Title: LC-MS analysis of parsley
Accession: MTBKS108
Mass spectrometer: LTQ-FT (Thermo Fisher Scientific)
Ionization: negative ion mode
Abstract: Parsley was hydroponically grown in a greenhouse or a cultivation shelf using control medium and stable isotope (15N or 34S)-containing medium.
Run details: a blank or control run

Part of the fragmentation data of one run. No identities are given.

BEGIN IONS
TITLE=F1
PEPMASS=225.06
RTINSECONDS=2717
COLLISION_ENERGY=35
207.05 100
178.98 2
END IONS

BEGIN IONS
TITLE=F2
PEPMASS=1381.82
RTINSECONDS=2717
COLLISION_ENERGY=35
1238.18 100
1364.35 9
END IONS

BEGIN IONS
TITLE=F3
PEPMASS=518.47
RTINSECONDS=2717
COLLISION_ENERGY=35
500.33 100
472.49 50
482.30 43
499.61 41
509.34 37
313.87 31
501.01 23
449.95 22
473.13 17
480.38 16
END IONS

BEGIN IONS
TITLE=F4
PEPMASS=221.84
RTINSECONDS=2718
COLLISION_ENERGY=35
203.95 100
203.28 40
178.14 13
205.05 9
206.54 5
201.27 4
176.84 4
222.02 3
186.82 3
136.78 3
80.32 3
174.91 2
179.05 1
188.98 1
END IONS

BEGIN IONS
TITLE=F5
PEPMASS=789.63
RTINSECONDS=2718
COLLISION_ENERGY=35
774.61 100
771.88 59
789.55 53
742.04 48
736.09 40
780.45 32
716.33 26
761.56 26
643.88 23
771.11 16
699.12 16
END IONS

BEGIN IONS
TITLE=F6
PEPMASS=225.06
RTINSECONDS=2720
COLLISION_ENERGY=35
207.11 100
181.05 2
209.08 2
178.85 1
END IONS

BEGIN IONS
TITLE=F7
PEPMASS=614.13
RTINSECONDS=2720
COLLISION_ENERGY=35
567.97 100
558.92 68
518.18 61
590.25 53
534.98 50
577.78 45
596.67 40
516.88 40
595.71 34
604.72 27
587.92 24
528.77 21
569.70 20
594.40 19
531.00 17
405.24 17
591.81 16
409.32 15
END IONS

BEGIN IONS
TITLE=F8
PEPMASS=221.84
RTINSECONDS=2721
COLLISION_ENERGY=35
203.87 100
203.18 49
221.94 10
185.88 8
205.71 6
145.21 6
177.10 4
201.98 3
72.80 2
179.27 1
178.19 1
END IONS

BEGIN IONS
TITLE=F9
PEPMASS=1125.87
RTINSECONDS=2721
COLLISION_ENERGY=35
1116.52 100
618.53 12
1079.29 9
END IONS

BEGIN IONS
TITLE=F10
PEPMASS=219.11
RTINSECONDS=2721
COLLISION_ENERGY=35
201.07 100
201.91 16
175.06 7
173.06 5
203.02 3
183.06 2
END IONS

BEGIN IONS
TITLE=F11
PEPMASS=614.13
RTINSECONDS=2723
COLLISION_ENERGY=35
595.72 100
568.15 64
578.15 55
517.85 53
467.43 39
556.92 21
546.01 20
509.66 10
545.37 9
END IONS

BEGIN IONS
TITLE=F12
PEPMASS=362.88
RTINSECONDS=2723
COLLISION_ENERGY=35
344.84 100
317.08 40
316.08 15
326.69 10
269.27 8
345.46 7
253.58 5
318.05 5
299.36 4
318.81 4
283.15 3
155.33 3
342.12 3
272.73 2
343.02 2
286.21 1
327.35 1
295.05 1
305.15 1
300.99 1
290.25 1
319.57 1
END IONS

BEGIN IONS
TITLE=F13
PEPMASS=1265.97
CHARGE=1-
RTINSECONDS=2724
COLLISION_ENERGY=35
1106.03 100
1247.24 57
1265.99 27
1006.22 22
END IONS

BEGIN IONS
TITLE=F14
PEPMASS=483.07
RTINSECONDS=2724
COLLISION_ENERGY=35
436.99 100
464.60 95
474.96 23
415.65 19
350.89 18
384.34 17
246.18 16
385.04 12
442.03 12
437.68 11
377.97 10
455.32 9
337.12 8
460.82 8
447.99 7
398.12 7
425.30 6
440.05 6
394.02 5
391.42 5
426.58 5
438.98 4
440.78 4
465.65 3
411.12 3
END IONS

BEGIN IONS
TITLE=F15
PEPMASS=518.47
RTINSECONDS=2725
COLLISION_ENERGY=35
500.10 100
472.13 89
460.37 67
474.13 54
501.04 53
293.63 43
476.73 34
473.27 34
370.23 32
429.22 32
491.04 24
509.08 23
450.07 22
480.95 18
350.06 17
474.94 16
499.17 13
288.00 13
296.36 10
434.10 9
482.44 8
424.48 7
446.56 6
END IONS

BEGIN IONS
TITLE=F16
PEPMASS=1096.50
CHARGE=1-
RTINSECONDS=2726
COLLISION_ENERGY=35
1078.33 100
1055.97 19
1068.87 12
816.82 11
1069.50 7
394.99 7
1047.21 6
1078.99 5
617.38 4
636.36 3
883.18 3
807.02 3
522.27 3
1096.60 3
1066.57 3
1034.87 3
523.53 2
492.32 1
END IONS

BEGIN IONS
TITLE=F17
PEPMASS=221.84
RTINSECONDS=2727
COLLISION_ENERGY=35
203.94 100
203.24 50
119.20 16
206.12 7
177.09 6
178.03 6
221.93 5
185.60 4
92.92 4
204.92 2
154.75 2
END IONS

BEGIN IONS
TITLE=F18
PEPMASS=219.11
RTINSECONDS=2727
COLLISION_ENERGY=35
201.06 100
201.88 10
203.12 5
182.83 3
175.12 3
173.16 2
147.02 1
157.07 1
END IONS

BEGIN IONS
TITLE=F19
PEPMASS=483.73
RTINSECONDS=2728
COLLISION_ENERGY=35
465.52 100
437.02 87
409.04 80
438.97 64
388.01 60
438.10 59
464.88 54
440.21 54
460.38 54
220.08 36
423.34 31
387.14 30
421.25 28
335.75 26
422.00 25
411.42 24
201.87 20
317.24 20
461.04 19
396.41 19
455.28 18
414.89 17
447.31 16
398.55 16
263.11 14
281.25 14
442.80 13
224.35 11
425.16 10
399.45 8
416.15 8
211.06 7
466.54 7
END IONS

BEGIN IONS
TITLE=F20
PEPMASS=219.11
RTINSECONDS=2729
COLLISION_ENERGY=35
201.10 100
201.96 11
203.02 4
172.90 4
174.92 3
184.98 1
END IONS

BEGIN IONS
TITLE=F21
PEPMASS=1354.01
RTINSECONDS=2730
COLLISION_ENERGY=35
1293.38 100
1340.56 36
END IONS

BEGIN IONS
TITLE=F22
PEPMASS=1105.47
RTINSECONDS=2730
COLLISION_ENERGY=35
1083.05 100
1105.53 56
1087.60 36
1086.25 18
1073.31 7
END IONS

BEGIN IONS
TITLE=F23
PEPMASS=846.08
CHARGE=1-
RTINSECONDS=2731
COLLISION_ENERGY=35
823.26 100
750.06 27
827.71 20
800.04 16
758.35 13
807.81 9
END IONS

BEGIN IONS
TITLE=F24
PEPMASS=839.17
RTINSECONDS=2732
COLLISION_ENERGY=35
797.62 100
807.02 69
808.76 62
839.06 45
792.74 40
455.14 17
811.81 13
615.31 7
END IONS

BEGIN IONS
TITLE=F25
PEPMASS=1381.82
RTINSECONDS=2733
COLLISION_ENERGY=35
1341.76 100
END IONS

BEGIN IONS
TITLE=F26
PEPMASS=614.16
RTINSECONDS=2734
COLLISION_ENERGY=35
595.78 100
512.17 67
567.87 40
542.39 30
350.97 25
596.99 23
608.79 17
582.42 15
569.82 7
571.06 6
605.27 5
END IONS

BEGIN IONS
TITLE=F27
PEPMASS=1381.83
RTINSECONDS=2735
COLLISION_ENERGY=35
1352.40 100
1353.29 100
1271.46 20
END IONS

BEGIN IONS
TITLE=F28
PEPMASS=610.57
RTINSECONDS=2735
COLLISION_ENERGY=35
592.90 100
579.60 59
587.08 49
565.18 41
563.76 30
580.89 27
591.95 23
589.97 19
536.90 18
566.82 16
521.82 12
538.86 11
541.86 9
409.46 9
512.06 7
301.27 6
575.90 4
523.85 3
END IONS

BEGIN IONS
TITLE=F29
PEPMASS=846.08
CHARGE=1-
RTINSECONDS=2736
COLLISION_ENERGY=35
770.65 100
800.12 63
787.03 47
826.84 37
806.46 26
822.34 26
828.75 10
827.72 6
END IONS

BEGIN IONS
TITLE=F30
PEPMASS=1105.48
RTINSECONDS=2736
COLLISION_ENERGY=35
1085.92 100
1087.12 76
744.31 30
1087.85 23
END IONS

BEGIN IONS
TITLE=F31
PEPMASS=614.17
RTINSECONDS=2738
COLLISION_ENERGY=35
598.00 100
596.47 75
592.27 67
546.08 51
518.16 32
578.26 29
583.84 26
555.07 24
568.57 20
550.00 18
595.27 12
END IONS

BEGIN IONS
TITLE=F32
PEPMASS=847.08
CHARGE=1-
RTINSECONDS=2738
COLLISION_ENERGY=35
829.01 100
756.93 40
800.62 24
720.66 22
801.24 14
767.25 13
788.96 11
826.74 5
END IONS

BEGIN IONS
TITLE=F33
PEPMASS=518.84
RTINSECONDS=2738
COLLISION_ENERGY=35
500.84 100
457.22 34
460.57 28
482.29 25
483.22 25
369.55 24
476.16 22
499.16 20
438.37 19
324.77 18
430.83 13
473.21 12
510.63 12
415.54 12
431.44 9
263.04 6
323.04 5
433.58 4
475.13 3
501.60 3
443.77 3
END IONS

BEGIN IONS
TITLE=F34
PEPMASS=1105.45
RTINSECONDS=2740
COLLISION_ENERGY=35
1096.43 100
1086.01 37
1066.67 12
1100.61 6
1087.43 6
END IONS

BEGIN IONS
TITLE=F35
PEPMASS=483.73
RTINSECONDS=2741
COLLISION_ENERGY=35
437.19 100
436.43 86
392.61 84
448.33 81
438.14 76
396.23 59
465.23 51
440.24 48
475.37 45
459.84 44
446.02 44
439.10 38
444.70 33
400.67 30
351.44 29
461.44 25
430.27 22
450.28 22
377.45 21
468.81 19
403.37 18
420.98 16
447.34 16
395.34 15
315.19 14
422.53 13
466.14 12
356.43 10
201.84 8
347.11 8
387.16 8
388.67 7
399.81 6
END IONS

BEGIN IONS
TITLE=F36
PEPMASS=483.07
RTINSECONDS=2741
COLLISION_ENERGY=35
464.90 100
437.09 41
438.99 34
474.85 30
463.60 27
438.26 25
451.43 23
363.02 18
337.08 16
365.14 13
439.61 12
226.19 10
409.16 10
387.32 9
311.19 9
423.09 8
222.02 8
346.71 7
333.12 7
411.93 6
385.18 6
470.87 6
452.91 6
435.49 5
393.37 4
473.47 4
455.86 3
END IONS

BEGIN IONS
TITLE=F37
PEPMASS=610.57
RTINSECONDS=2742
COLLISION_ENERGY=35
593.04 100
601.40 98
565.02 92
564.07 75
541.99 64
406.33 64
591.89 53
550.89 49
608.76 47
547.28 34
301.29 33
526.14 29
591.14 27
570.23 23
575.55 22
535.85 18
574.47 13
562.12 10
END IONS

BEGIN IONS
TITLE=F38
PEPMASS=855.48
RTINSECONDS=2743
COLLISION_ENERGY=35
837.52 100
847.09 49
809.63 46
757.38 40
783.02 38
644.44 31
855.59 24
808.62 14
750.45 11
765.32 11
746.69 10
END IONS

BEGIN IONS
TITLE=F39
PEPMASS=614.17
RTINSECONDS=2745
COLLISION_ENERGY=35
582.59 100
578.02 91
595.87 57
567.91 39
613.86 33
528.76 29
604.03 26
569.65 21
568.84 17
590.89 15
519.83 14
454.01 13
466.46 11
387.07 11
583.73 10
END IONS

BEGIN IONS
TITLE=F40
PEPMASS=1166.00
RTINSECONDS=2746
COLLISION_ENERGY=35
1006.28 100
1125.16 26
1098.39 9
906.55 5
915.61 5
END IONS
